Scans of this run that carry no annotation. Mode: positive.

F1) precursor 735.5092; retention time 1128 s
pk 158.956 5
pk 203.139 5
pk 217.098 6
pk 226.945 5
pk 233.186 5
pk 258.156 5
pk 311.257 5
pk 319.201 7
pk 320.162 4
pk 321.331 5
pk 327.224 10
pk 362.953 6
pk 375.304 4
pk 376.326 4
pk 377.075 5
pk 401.299 6
pk 414.122 5
pk 441.308 7
pk 455.331 7
pk 465.212 5
pk 509.876 5
pk 522.319 4
pk 577.359 5
pk 593.340 5
pk 595.582 5
pk 719.476 5
pk 733.454 5
pk 735.519 100

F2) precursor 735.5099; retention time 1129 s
pk 161.102 84
pk 181.084 66
pk 200.174 62
pk 211.041 66
pk 267.855 72
pk 279.065 72
pk 315.163 100
pk 317.149 74
pk 321.124 74
pk 334.216 72
pk 439.152 62
pk 463.196 74
pk 464.213 67
pk 481.370 66
pk 505.356 66
pk 507.353 72
pk 599.206 67
pk 628.630 80
pk 633.671 85
pk 663.324 62
pk 671.577 72
pk 694.941 72
pk 699.897 66
pk 704.290 69
pk 715.671 66
pk 732.089 66
pk 733.585 69
pk 733.926 74

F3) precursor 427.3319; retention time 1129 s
pk 126.151 79
pk 171.099 71
pk 192.097 66
pk 226.946 86
pk 241.866 76
pk 267.230 71
pk 269.134 66
pk 311.275 60
pk 327.232 81
pk 336.282 67
pk 357.355 76
pk 362.915 72
pk 365.292 88
pk 385.177 64
pk 385.271 62
pk 398.684 78
pk 398.930 62
pk 409.369 81
pk 425.134 64
pk 425.216 100
pk 425.393 74
pk 425.767 71

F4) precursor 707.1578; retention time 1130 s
pk 153.057 9
pk 169.129 10
pk 224.072 12
pk 226.146 13
pk 282.055 8
pk 291.149 9
pk 292.121 10
pk 309.115 9
pk 317.166 11
pk 327.224 9
pk 360.041 13
pk 441.299 11
pk 455.271 9
pk 503.318 9
pk 559.540 9
pk 575.390 9
pk 600.201 10
pk 636.489 11
pk 642.338 9
pk 642.523 13
pk 677.527 9
pk 682.041 9
pk 686.628 10
pk 693.630 9
pk 703.540 11
pk 704.460 10
pk 705.477 100
pk 707.161 81

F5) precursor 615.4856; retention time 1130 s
pk 150.049 53
pk 173.076 44
pk 189.124 43
pk 197.111 39
pk 217.108 63
pk 224.074 44
pk 236.853 38
pk 263.243 41
pk 264.200 64
pk 264.262 41
pk 283.260 39
pk 313.268 69
pk 327.212 43
pk 328.228 77
pk 330.231 44
pk 335.130 46
pk 356.066 45
pk 402.979 42
pk 441.304 42
pk 499.361 44
pk 538.379 42
pk 587.170 48
pk 612.542 44
pk 613.341 69
pk 613.451 43
pk 613.483 57
pk 613.516 75
pk 613.892 100

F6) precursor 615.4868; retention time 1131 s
pk 150.056 9
pk 151.966 8
pk 173.073 8
pk 191.959 10
pk 217.101 11
pk 232.148 7
pk 233.119 8
pk 259.216 7
pk 327.228 16
pk 332.141 10
pk 336.191 7
pk 338.146 8
pk 347.903 8
pk 355.086 10
pk 459.468 8
pk 476.770 8
pk 533.022 8
pk 577.043 9
pk 587.001 8
pk 598.320 9
pk 612.400 12
pk 612.891 10
pk 613.189 9
pk 613.357 7
pk 613.509 11
pk 613.576 8
pk 613.872 9
pk 615.493 100

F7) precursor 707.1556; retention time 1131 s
pk 185.184 13
pk 217.111 16
pk 237.151 12
pk 245.184 11
pk 250.173 12
pk 273.112 14
pk 285.018 13
pk 291.207 15
pk 318.298 13
pk 355.070 14
pk 356.058 14
pk 366.213 14
pk 407.273 12
pk 426.296 11
pk 435.032 12
pk 476.253 12
pk 502.207 12
pk 529.389 14
pk 641.522 30
pk 642.511 11
pk 648.440 11
pk 695.268 16
pk 697.645 16
pk 703.505 12
pk 703.672 14
pk 704.628 11
pk 704.734 11
pk 705.471 100

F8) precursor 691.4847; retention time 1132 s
pk 207.164 43
pk 217.093 44
pk 302.917 43
pk 309.275 85
pk 327.246 49
pk 374.093 43
pk 385.238 44
pk 387.002 47
pk 407.196 45
pk 425.341 43
pk 453.319 42
pk 453.887 49
pk 515.318 51
pk 530.423 54
pk 577.606 61
pk 609.618 42
pk 613.693 61
pk 625.186 43
pk 631.567 48
pk 651.819 45
pk 653.309 64
pk 657.788 66
pk 659.617 42
pk 671.612 66
pk 681.598 45
pk 688.448 41
pk 689.422 43
pk 689.520 100

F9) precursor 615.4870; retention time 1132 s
pk 177.033 40
pk 217.100 100
pk 235.147 35
pk 241.113 58
pk 280.146 46
pk 307.312 38
pk 315.004 36
pk 328.234 34
pk 328.888 37
pk 332.115 35
pk 333.920 41
pk 337.165 35
pk 338.218 39
pk 345.995 37
pk 352.857 33
pk 355.063 36
pk 441.300 55
pk 463.186 34
pk 493.908 51
pk 517.326 37
pk 542.348 37
pk 566.761 56
pk 572.823 34
pk 612.396 41
pk 613.186 37
pk 613.319 38
pk 613.358 68
pk 613.565 43

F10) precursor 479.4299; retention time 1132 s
pk 99.064 10
pk 125.108 10
pk 151.030 10
pk 152.983 12
pk 173.071 10
pk 217.104 24
pk 225.139 19
pk 233.125 11
pk 277.133 11
pk 321.326 26
pk 321.373 11
pk 322.330 14
pk 327.240 10
pk 333.142 11
pk 346.178 10
pk 372.766 13
pk 378.204 12
pk 421.362 34
pk 422.365 18
pk 441.296 84
pk 442.297 25
pk 446.341 11
pk 461.310 11
pk 461.425 65
pk 462.430 30
pk 477.410 16
pk 477.787 12
pk 479.437 100

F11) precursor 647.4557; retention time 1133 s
pk 173.074 98
pk 192.861 83
pk 216.980 88
pk 217.104 81
pk 228.128 96
pk 346.245 90
pk 385.227 69
pk 470.165 67
pk 480.195 90
pk 506.555 100
pk 508.573 96
pk 509.426 67
pk 529.328 73
pk 533.568 73
pk 541.607 98
pk 566.207 75
pk 591.871 77
pk 592.341 77
pk 613.407 69
pk 644.526 81
pk 645.374 73
pk 645.502 58

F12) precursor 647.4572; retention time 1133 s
pk 90.976 80
pk 100.113 82
pk 173.101 87
pk 239.026 84
pk 297.245 64
pk 305.155 71
pk 342.687 71
pk 345.231 71
pk 349.738 66
pk 355.059 68
pk 371.902 91
pk 407.332 91
pk 497.377 71
pk 509.371 66
pk 509.812 86
pk 510.454 75
pk 536.408 84
pk 569.198 86
pk 585.833 75
pk 587.501 77
pk 592.408 66
pk 604.977 66
pk 613.402 73
pk 627.411 86
pk 627.568 71
pk 628.464 66
pk 641.796 80
pk 644.430 100

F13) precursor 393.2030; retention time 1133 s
pk 53.015 4
pk 95.091 6
pk 128.062 4
pk 189.002 5
pk 207.123 5
pk 210.133 5
pk 249.119 6
pk 255.842 4
pk 273.230 4
pk 295.070 4
pk 315.728 5
pk 324.262 6
pk 327.226 35
pk 328.230 3
pk 337.845 6
pk 353.968 4
pk 374.227 4
pk 390.310 4
pk 391.197 4
pk 391.250 5
pk 391.322 6
pk 393.209 100

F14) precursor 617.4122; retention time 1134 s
pk 173.075 30
pk 217.102 44
pk 229.049 27
pk 327.228 27
pk 328.068 23
pk 337.136 22
pk 337.278 27
pk 346.723 36
pk 365.238 23
pk 426.825 25
pk 452.683 24
pk 467.264 24
pk 481.373 23
pk 488.495 25
pk 529.373 22
pk 555.497 22
pk 559.058 27
pk 571.408 25
pk 584.957 24
pk 609.423 30
pk 613.614 24
pk 613.880 28
pk 614.366 28
pk 614.426 24
pk 615.139 70
pk 615.383 29
pk 615.492 100
pk 615.622 27

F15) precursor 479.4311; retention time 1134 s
pk 52.919 8
pk 103.062 10
pk 125.105 8
pk 179.859 10
pk 235.089 8
pk 246.928 7
pk 319.314 8
pk 321.326 22
pk 322.337 8
pk 323.324 10
pk 334.946 8
pk 337.252 10
pk 345.204 8
pk 346.245 7
pk 355.265 9
pk 371.326 8
pk 391.278 8
pk 409.293 9
pk 421.356 15
pk 422.365 18
pk 441.296 62
pk 461.427 43
pk 462.433 19
pk 463.353 8
pk 476.795 9
pk 477.299 7
pk 477.365 8
pk 479.438 100

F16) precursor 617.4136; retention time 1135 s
pk 150.107 6
pk 158.971 5
pk 189.140 6
pk 189.896 5
pk 200.227 4
pk 217.103 11
pk 226.949 5
pk 263.246 5
pk 265.959 5
pk 345.226 5
pk 361.225 6
pk 383.350 5
pk 433.911 5
pk 461.137 5
pk 480.187 5
pk 480.226 6
pk 480.850 5
pk 571.418 10
pk 611.851 6
pk 612.383 5
pk 613.368 5
pk 613.871 6
pk 614.029 5
pk 614.404 5
pk 615.140 25
pk 615.243 6
pk 615.494 19
pk 617.421 100

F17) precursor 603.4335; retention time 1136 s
pk 146.118 46
pk 158.962 48
pk 174.080 42
pk 175.087 49
pk 197.972 46
pk 216.919 56
pk 265.970 46
pk 272.176 60
pk 291.217 50
pk 294.941 42
pk 297.912 47
pk 403.395 61
pk 455.356 46
pk 457.202 49
pk 462.545 62
pk 464.205 48
pk 464.894 48
pk 469.901 44
pk 503.948 54
pk 530.301 44
pk 563.006 54
pk 599.855 100
pk 600.328 57
pk 601.015 47
pk 601.157 64
pk 601.466 59
pk 601.541 77
pk 601.738 44

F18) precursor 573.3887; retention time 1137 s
pk 133.979 7
pk 135.004 8
pk 158.981 6
pk 191.995 6
pk 201.099 7
pk 235.086 7
pk 289.092 8
pk 295.106 6
pk 301.209 9
pk 367.239 7
pk 371.174 6
pk 438.210 6
pk 438.264 6
pk 439.161 8
pk 440.091 6
pk 441.285 9
pk 448.957 7
pk 460.378 7
pk 473.962 11
pk 475.415 8
pk 492.946 7
pk 516.445 8
pk 536.709 6
pk 569.371 8
pk 570.288 6
pk 570.840 8
pk 571.502 7
pk 573.397 100

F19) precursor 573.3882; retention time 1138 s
pk 129.987 67
pk 157.085 58
pk 158.961 79
pk 180.212 58
pk 198.959 74
pk 216.866 76
pk 217.136 61
pk 226.958 62
pk 241.882 68
pk 260.088 73
pk 291.945 68
pk 300.960 86
pk 319.233 82
pk 324.159 64
pk 328.289 73
pk 368.942 73
pk 378.166 67
pk 388.222 58
pk 398.866 67
pk 436.956 73
pk 439.145 74
pk 443.991 79
pk 492.084 62
pk 502.943 73
pk 503.461 64
pk 506.964 64
pk 540.848 58
pk 570.381 100

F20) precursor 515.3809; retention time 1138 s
pk 156.188 100
pk 158.966 72
pk 189.019 74
pk 197.972 66
pk 221.024 66
pk 226.955 93
pk 308.898 60
pk 313.949 76
pk 337.144 74
pk 355.199 69
pk 362.930 76
pk 364.296 74
pk 379.309 69
pk 393.218 62
pk 447.234 78
pk 449.295 67
pk 449.358 78
pk 450.312 84
pk 450.392 66
pk 455.777 67
pk 456.338 90
pk 459.660 67
pk 461.386 60
pk 467.292 72
pk 495.445 62
pk 508.331 95
pk 513.434 69
pk 513.485 76

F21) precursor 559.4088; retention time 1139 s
pk 173.072 59
pk 175.132 64
pk 193.013 59
pk 216.977 56
pk 217.106 53
pk 226.961 58
pk 227.954 60
pk 251.945 58
pk 271.959 51
pk 311.327 59
pk 334.965 66
pk 376.144 55
pk 386.447 52
pk 391.231 52
pk 411.828 58
pk 447.920 63
pk 451.300 93
pk 478.527 52
pk 480.179 58
pk 493.794 73
pk 496.171 66
pk 503.451 53
pk 525.320 53
pk 548.852 52
pk 552.121 55
pk 556.308 100
pk 556.859 74

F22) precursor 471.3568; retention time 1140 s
pk 77.092 45
pk 95.095 34
pk 125.102 30
pk 129.985 39
pk 134.999 31
pk 172.113 36
pk 200.949 34
pk 201.816 32
pk 220.974 39
pk 222.964 40
pk 226.955 55
pk 244.075 41
pk 258.175 38
pk 265.961 55
pk 266.967 36
pk 308.996 40
pk 318.660 34
pk 337.140 39
pk 407.317 32
pk 417.385 29
pk 457.971 32
pk 468.302 41
pk 469.094 56
pk 469.216 32
pk 469.285 57
pk 469.322 100
pk 469.475 30

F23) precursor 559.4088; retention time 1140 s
pk 133.995 56
pk 134.999 54
pk 139.027 55
pk 207.184 51
pk 226.952 86
pk 305.866 51
pk 334.041 62
pk 352.914 74
pk 353.939 66
pk 354.902 66
pk 382.821 52
pk 385.177 50
pk 394.743 61
pk 403.227 51
pk 409.304 51
pk 411.829 69
pk 425.147 60
pk 430.738 56
pk 431.792 49
pk 435.161 59
pk 452.659 50
pk 471.379 50
pk 517.939 57
pk 522.315 55
pk 533.224 56
pk 545.608 56
pk 557.287 61
pk 557.450 100

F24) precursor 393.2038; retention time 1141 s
pk 179.028 6
pk 261.133 5
pk 322.173 9
pk 323.146 6
pk 323.246 5
pk 325.210 5
pk 327.227 10
pk 328.968 5
pk 376.314 4
pk 389.792 4
pk 391.224 6
pk 391.267 5
pk 393.209 100

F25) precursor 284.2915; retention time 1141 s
pk 46.898 6
pk 95.084 6
pk 129.991 6
pk 170.148 7
pk 195.129 7
pk 216.908 7
pk 217.111 13
pk 229.924 7
pk 244.810 6
pk 247.238 8
pk 271.726 6
pk 280.780 8
pk 282.139 6
pk 282.269 6
pk 284.294 100

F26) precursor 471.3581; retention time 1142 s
pk 142.182 3
pk 163.063 3
pk 197.973 2
pk 202.972 3
pk 215.097 3
pk 222.910 3
pk 226.953 2
pk 250.271 2
pk 265.966 3
pk 268.961 2
pk 282.290 2
pk 295.194 3
pk 300.015 2
pk 335.308 2
pk 336.935 2
pk 339.051 2
pk 347.773 2
pk 349.293 2
pk 405.118 3
pk 433.309 5
pk 434.671 3
pk 451.301 2
pk 464.349 2
pk 468.385 2
pk 469.092 4
pk 469.262 3
pk 469.330 10
pk 471.365 100

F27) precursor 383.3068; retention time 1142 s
pk 119.014 4
pk 172.111 4
pk 175.008 4
pk 228.186 5
pk 229.152 4
pk 255.980 4
pk 263.266 4
pk 267.003 4
pk 273.034 5
pk 283.904 4
pk 285.946 5
pk 291.792 5
pk 306.005 5
pk 315.093 4
pk 318.259 4
pk 327.155 3
pk 327.216 4
pk 335.326 3
pk 366.210 4
pk 368.185 4
pk 383.312 100

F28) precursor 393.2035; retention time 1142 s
pk 67.908 4
pk 120.087 4
pk 120.992 4
pk 129.982 5
pk 165.079 5
pk 178.195 5
pk 197.117 5
pk 226.940 5
pk 240.118 5
pk 245.233 4
pk 249.170 5
pk 252.123 5
pk 307.808 4
pk 323.260 14
pk 327.219 8
pk 329.015 5
pk 329.254 5
pk 341.952 4
pk 348.018 5
pk 355.146 4
pk 355.420 5
pk 373.340 4
pk 382.408 4
pk 385.067 6
pk 390.244 4
pk 391.208 4
pk 391.315 5
pk 393.209 100

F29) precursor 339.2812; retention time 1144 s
pk 163.075 8
pk 192.853 7
pk 196.820 5
pk 202.980 5
pk 210.948 5
pk 239.159 6
pk 258.293 6
pk 285.159 6
pk 297.136 7
pk 300.158 6
pk 311.825 6
pk 337.103 12
pk 337.131 8
pk 337.161 5
pk 337.198 6
pk 337.223 5
pk 339.286 100

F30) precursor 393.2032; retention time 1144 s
pk 116.883 5
pk 122.053 6
pk 155.080 7
pk 156.970 6
pk 185.118 6
pk 204.781 4
pk 245.136 5
pk 264.879 6
pk 265.962 5
pk 269.228 5
pk 277.176 5
pk 282.219 4
pk 327.233 4
pk 329.234 5
pk 338.731 5
pk 342.912 4
pk 348.939 5
pk 375.304 5
pk 391.242 4
pk 393.207 100

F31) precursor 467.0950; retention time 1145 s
pk 52.067 3
pk 133.082 3
pk 135.149 3
pk 139.029 3
pk 217.100 4
pk 225.028 4
pk 226.961 3
pk 233.113 3
pk 243.923 3
pk 304.917 4
pk 329.184 3
pk 349.017 4
pk 355.254 3
pk 383.806 3
pk 395.193 3
pk 395.340 3
pk 421.040 3
pk 422.286 3
pk 429.363 4
pk 431.332 3
pk 438.434 3
pk 445.241 3
pk 449.294 3
pk 464.305 3
pk 464.340 5
pk 465.000 3
pk 465.312 4
pk 467.101 100

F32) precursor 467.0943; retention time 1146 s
pk 129.989 35
pk 139.854 43
pk 158.961 35
pk 217.107 40
pk 226.950 42
pk 240.957 38
pk 242.288 50
pk 250.095 42
pk 252.869 38
pk 265.963 100
pk 274.136 36
pk 290.165 35
pk 301.720 35
pk 317.322 41
pk 319.243 47
pk 331.866 34
pk 336.209 37
pk 339.355 38
pk 340.030 36
pk 353.041 40
pk 359.216 45
pk 386.314 36
pk 400.334 41
pk 401.151 34
pk 407.981 35
pk 440.525 37
pk 441.934 55
pk 449.386 45

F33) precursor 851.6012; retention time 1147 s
pk 171.011 3
pk 179.148 3
pk 195.872 3
pk 218.111 3
pk 226.951 10
pk 315.157 4
pk 353.251 2
pk 355.270 2
pk 356.697 2
pk 388.865 2
pk 415.383 2
pk 420.220 2
pk 421.224 2
pk 427.250 2
pk 433.296 3
pk 434.311 3
pk 441.018 2
pk 441.297 100
pk 441.905 3
pk 442.297 26
pk 443.304 5
pk 444.307 2
pk 451.318 2
pk 498.907 2
pk 566.906 2
pk 634.889 2
pk 644.923 2
pk 830.091 2

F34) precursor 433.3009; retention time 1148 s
pk 46.031 11
pk 127.146 9
pk 149.027 9
pk 153.161 8
pk 158.966 22
pk 173.081 9
pk 226.951 100
pk 227.947 15
pk 228.955 10
pk 278.281 10
pk 288.815 13
pk 294.966 12
pk 308.294 9
pk 312.030 8
pk 315.150 10
pk 321.863 9
pk 327.221 10
pk 347.217 9
pk 349.178 11
pk 357.352 18
pk 362.957 11
pk 365.163 8
pk 377.259 8
pk 382.043 8
pk 427.996 8
pk 430.776 9
pk 431.148 8
pk 431.276 9

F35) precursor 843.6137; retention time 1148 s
pk 158.967 4
pk 175.037 4
pk 184.048 6
pk 226.955 12
pk 362.920 10
pk 384.315 5
pk 415.120 5
pk 422.234 5
pk 427.284 5
pk 431.317 4
pk 433.187 4
pk 433.308 100
pk 433.467 6
pk 434.310 37
pk 435.315 5
pk 441.293 8
pk 451.317 15
pk 452.322 6
pk 462.178 5
pk 469.920 5
pk 498.872 4
pk 572.925 6
pk 573.201 4
pk 591.491 4
pk 642.187 5
pk 704.883 8
pk 709.156 4
pk 839.586 7

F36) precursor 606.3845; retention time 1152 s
pk 129.991 58
pk 173.077 26
pk 200.947 44
pk 218.105 26
pk 226.954 41
pk 257.042 28
pk 262.141 24
pk 265.962 27
pk 285.937 29
pk 304.973 24
pk 316.101 26
pk 333.202 27
pk 337.148 25
pk 356.064 27
pk 366.260 24
pk 401.906 27
pk 402.950 25
pk 452.719 26
pk 469.356 27
pk 469.928 55
pk 472.903 27
pk 569.353 25
pk 589.537 24
pk 603.408 100
pk 603.522 24
pk 603.902 25
pk 604.418 44
pk 604.882 26

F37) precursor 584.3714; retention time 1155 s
pk 146.891 7
pk 151.067 8
pk 158.958 7
pk 210.113 6
pk 226.951 22
pk 301.236 6
pk 304.242 8
pk 312.926 6
pk 335.158 7
pk 337.158 8
pk 341.315 6
pk 366.258 7
pk 381.190 6
pk 445.988 7
pk 451.080 9
pk 468.892 6
pk 471.326 7
pk 478.161 6
pk 501.407 7
pk 515.892 8
pk 525.137 6
pk 535.342 7
pk 541.444 8
pk 581.355 6
pk 581.897 6
pk 581.977 6
pk 582.390 7
pk 584.378 100

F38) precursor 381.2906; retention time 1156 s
pk 90.078 37
pk 107.969 50
pk 139.121 42
pk 153.953 50
pk 163.149 46
pk 175.035 72
pk 175.952 40
pk 226.946 100
pk 251.185 42
pk 265.963 41
pk 303.029 65
pk 308.063 48
pk 311.985 45
pk 314.235 49
pk 315.099 30
pk 315.153 59
pk 329.246 39
pk 333.118 38
pk 336.220 48
pk 341.194 50
pk 343.137 44
pk 361.313 45
pk 364.148 44
pk 378.317 61
pk 379.206 58
pk 379.331 42

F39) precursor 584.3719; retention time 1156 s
pk 132.843 5
pk 157.083 6
pk 158.965 14
pk 226.947 7
pk 294.952 4
pk 300.308 5
pk 301.202 6
pk 311.921 4
pk 380.939 5
pk 392.958 4
pk 395.317 5
pk 430.916 6
pk 446.990 4
pk 447.907 11
pk 451.322 6
pk 483.342 5
pk 516.898 6
pk 520.829 5
pk 548.341 5
pk 552.796 6
pk 571.730 4
pk 581.269 4
pk 581.378 6
pk 581.484 6
pk 581.810 4
pk 581.897 6
pk 582.387 11
pk 584.381 100

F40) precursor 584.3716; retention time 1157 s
pk 167.117 24
pk 173.076 66
pk 175.090 33
pk 200.947 25
pk 226.954 100
pk 231.109 26
pk 243.943 27
pk 254.141 30
pk 265.963 30
pk 329.005 26
pk 362.928 30
pk 379.923 24
pk 405.209 34
pk 409.270 28
pk 427.524 24
pk 451.201 28
pk 451.319 28
pk 485.069 31
pk 517.289 25
pk 539.893 25
pk 540.466 31
pk 541.451 40
pk 548.361 24
pk 573.400 27
pk 581.899 41
pk 582.018 34
pk 582.393 31
pk 582.715 25

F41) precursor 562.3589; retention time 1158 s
pk 158.967 97
pk 203.103 28
pk 205.196 26
pk 207.108 26
pk 215.150 40
pk 225.032 26
pk 226.953 64
pk 272.167 31
pk 275.015 27
pk 291.198 33
pk 294.939 35
pk 296.167 28
pk 359.874 31
pk 378.853 27
pk 389.243 30
pk 412.922 33
pk 430.912 69
pk 449.204 27
pk 495.164 34
pk 495.252 31
pk 498.913 28
pk 507.858 29
pk 551.371 40
pk 559.316 32
pk 559.391 70
pk 559.516 100
pk 560.377 65
pk 560.518 60

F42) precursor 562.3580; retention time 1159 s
pk 158.962 30
pk 173.073 19
pk 226.955 46
pk 254.147 19
pk 276.161 19
pk 293.171 20
pk 295.092 16
pk 300.223 19
pk 362.919 31
pk 424.930 17
pk 430.920 78
pk 455.319 17
pk 495.353 17
pk 498.899 30
pk 518.855 19
pk 520.784 21
pk 529.308 17
pk 542.438 16
pk 551.403 17
pk 551.768 23
pk 551.881 32
pk 551.927 20
pk 554.286 19
pk 558.919 19
pk 559.384 85
pk 559.519 100
pk 560.395 52
pk 560.521 49

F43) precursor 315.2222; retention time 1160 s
pk 126.032 5
pk 137.058 5
pk 139.073 18
pk 139.095 5
pk 140.077 7
pk 165.005 5
pk 167.107 7
pk 168.105 5
pk 182.119 6
pk 185.891 7
pk 220.852 5
pk 225.148 10
pk 226.147 5
pk 240.169 6
pk 246.066 7
pk 313.231 11
pk 315.226 100

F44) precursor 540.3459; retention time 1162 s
pk 115.076 26
pk 144.944 29
pk 226.946 33
pk 259.107 26
pk 265.960 38
pk 284.292 27
pk 299.298 31
pk 304.913 26
pk 304.975 29
pk 395.146 29
pk 404.919 26
pk 419.237 27
pk 429.272 28
pk 431.316 29
pk 435.962 31
pk 441.297 100
pk 442.311 71
pk 443.302 28
pk 455.309 26
pk 469.276 26
pk 470.338 28
pk 481.396 31
pk 500.949 28
pk 502.491 29
pk 504.327 27
pk 537.460 35
pk 537.586 29
pk 538.359 40

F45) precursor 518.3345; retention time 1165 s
pk 161.026 5
pk 179.012 5
pk 188.110 6
pk 226.952 6
pk 235.786 6
pk 239.200 5
pk 243.942 5
pk 317.089 5
pk 322.252 5
pk 379.924 5
pk 381.307 4
pk 449.329 6
pk 450.676 5
pk 452.093 5
pk 459.243 5
pk 477.380 6
pk 485.305 5
pk 487.263 5
pk 497.393 5
pk 498.890 5
pk 503.480 5
pk 507.175 5
pk 507.354 5
pk 515.358 14
pk 515.399 11
pk 516.361 25
pk 516.510 6
pk 518.339 100

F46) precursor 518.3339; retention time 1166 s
pk 122.093 50
pk 148.988 43
pk 158.864 52
pk 158.966 44
pk 166.084 46
pk 175.088 47
pk 226.951 61
pk 243.944 76
pk 294.949 49
pk 299.089 46
pk 302.905 45
pk 329.864 46
pk 366.024 45
pk 381.297 54
pk 388.850 47
pk 451.326 57
pk 455.332 46
pk 483.321 54
pk 493.800 54
pk 498.926 44
pk 507.341 50
pk 507.373 43
pk 515.356 82
pk 515.415 77
pk 515.872 56
pk 515.958 46
pk 516.259 54
pk 516.369 100

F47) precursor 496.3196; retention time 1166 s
pk 158.964 18
pk 173.021 13
pk 204.862 10
pk 226.950 100
pk 275.159 10
pk 291.153 11
pk 345.122 12
pk 345.969 12
pk 353.240 13
pk 362.928 40
pk 371.148 11
pk 393.215 14
pk 395.975 17
pk 421.360 9
pk 427.276 21
pk 430.912 17
pk 430.995 10
pk 433.291 9
pk 449.300 10
pk 452.326 11
pk 452.957 10
pk 453.325 10
pk 455.308 17
pk 475.382 10
pk 478.402 12
pk 493.446 14
pk 494.273 10
pk 494.529 16

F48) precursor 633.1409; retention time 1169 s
pk 158.962 10
pk 174.216 4
pk 226.951 18
pk 227.807 3
pk 233.179 3
pk 268.993 4
pk 294.932 9
pk 302.131 4
pk 360.854 3
pk 362.932 7
pk 393.170 3
pk 423.235 3
pk 427.200 4
pk 428.942 3
pk 430.909 17
pk 431.307 3
pk 437.808 4
pk 458.653 3
pk 495.862 4
pk 522.536 4
pk 568.401 4
pk 598.572 4
pk 611.220 3
pk 617.436 4
pk 629.517 5
pk 631.103 6
pk 631.433 11
pk 633.146 100

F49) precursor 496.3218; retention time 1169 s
pk 90.974 5
pk 151.128 7
pk 158.963 28
pk 207.095 5
pk 218.101 6
pk 226.952 41
pk 227.948 9
pk 267.142 5
pk 298.912 5
pk 353.396 6
pk 357.121 5
pk 362.921 20
pk 363.927 5
pk 373.212 7
pk 379.195 6
pk 383.268 5
pk 407.208 6
pk 427.327 5
pk 429.292 5
pk 430.916 8
pk 455.301 8
pk 460.120 7
pk 460.795 6
pk 477.405 6
pk 485.318 5
pk 494.530 5
pk 494.563 5
pk 496.327 100

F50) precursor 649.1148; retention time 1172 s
pk 158.966 84
pk 213.108 52
pk 226.953 68
pk 243.944 38
pk 247.834 50
pk 294.945 38
pk 307.920 35
pk 322.813 37
pk 341.312 42
pk 368.384 37
pk 430.908 37
pk 447.901 86
pk 501.400 43
pk 507.318 38
pk 511.586 36
pk 515.894 37
pk 580.107 43
pk 583.862 45
pk 585.287 45
pk 587.113 35
pk 627.499 38
pk 636.400 47
pk 641.204 52
pk 644.150 46
pk 646.496 100
pk 646.542 46
pk 647.437 56
pk 647.512 42

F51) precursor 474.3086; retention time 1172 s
pk 172.119 48
pk 192.077 65
pk 211.006 53
pk 268.961 54
pk 270.977 41
pk 304.912 61
pk 335.928 42
pk 337.146 100
pk 341.275 43
pk 365.312 55
pk 388.767 45
pk 389.074 48
pk 405.121 51
pk 413.277 55
pk 463.303 46
pk 471.330 30
pk 471.375 52
pk 472.307 89
pk 472.341 59

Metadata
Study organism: Microbial and fungal isolates from lichen
Acquired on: maXis
Material: agar culture extract
Data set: Lichen isolates
